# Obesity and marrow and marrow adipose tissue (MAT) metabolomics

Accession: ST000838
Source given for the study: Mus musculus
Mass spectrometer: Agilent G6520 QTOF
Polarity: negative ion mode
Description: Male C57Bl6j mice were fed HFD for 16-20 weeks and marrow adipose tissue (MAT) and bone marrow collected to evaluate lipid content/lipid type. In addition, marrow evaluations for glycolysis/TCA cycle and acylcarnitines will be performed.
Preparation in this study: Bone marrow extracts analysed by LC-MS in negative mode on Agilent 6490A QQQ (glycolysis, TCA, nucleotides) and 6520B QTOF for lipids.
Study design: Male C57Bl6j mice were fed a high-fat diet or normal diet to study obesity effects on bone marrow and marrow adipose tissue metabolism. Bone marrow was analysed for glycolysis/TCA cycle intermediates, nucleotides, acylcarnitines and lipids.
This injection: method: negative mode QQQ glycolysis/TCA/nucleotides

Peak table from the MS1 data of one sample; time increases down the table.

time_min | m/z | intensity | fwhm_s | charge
8.34 | 299.204 | 1.1e3 | 60 | -
8.34 | 470.257 | 1.0e3 | 50 | -
8.34 | 313.910 | 7.7e2 | 3 | -
8.37 | 318.067 | 1.1e3 | 26 | -
8.42 | 268.804 | 1.2e3 | 108 | -
8.46 | 255.823 | 8.1e2 | 25 | -
8.47 | 330.973 | 1.1e3 | 11 | -
8.47 | 325.185 | 8.6e2 | 42 | -
8.47 | 234.999 | 7.8e2 | 12 | -
8.49 | 330.925 | 1.2e3 | 6 | -
8.49 | 487.288 | 9.9e2 | 10 | -
8.51 | 253.016 | 9.4e2 | 10 | -
8.51 | 230.919 | 8.4e2 | 61 | -
8.52 | 275.106 | 9.1e2 | 19 | -
8.54 | 389.123 | 1.3e3 | 75 | -
8.54 | 268.903 | 1.2e3 | 128 | -
8.54 | 299.206 | 8.4e2 | 6 | -
8.56 | 257.925 | 1.0e3 | 10 | -
8.57 | 275.056 | 9.4e2 | 28 | -
8.59 | 233.042 | 1.3e3 | 15 | -
8.59 | 317.093 | 1.1e3 | 29 | -
8.59 | 318.071 | 7.7e2 | 12 | -
8.61 | 291.101 | 7.6e2 | 18 | -
8.62 | 311.170 | 8.3e2 | 20 | -
8.64 | 330.978 | 1.1e3 | 21 | -
8.64 | 297.033 | 7.9e2 | 10 | -
8.69 | 299.204 | 1.0e3 | 32 | -
8.71 | 488.276 | 8.2e2 | 15 | -
8.71 | 333.104 | 8.1e2 | 22 | -
8.72 | 150.888 | 1.4e3 | 44 | -
8.72 | 330.087 | 9.2e2 | 64 | -
8.77 | 503.274 | 7.9e2 | 42 | -
8.79 | 265.147 | 8.3e2 | 7 | -
8.79 | 275.052 | 8.1e2 | 8 | -
8.80 | 152.885 | 1.4e3 | 126 | -
8.80 | 233.046 | 1.1e3 | 18 | -
8.80 | 486.260 | 9.6e2 | 8 | -
8.80 | 268.908 | 9.1e2 | 6 | -
8.82 | 119.020 | 1.6e3 | 167 | -
8.84 | 195.035 | 8.0e2 | 38 | -
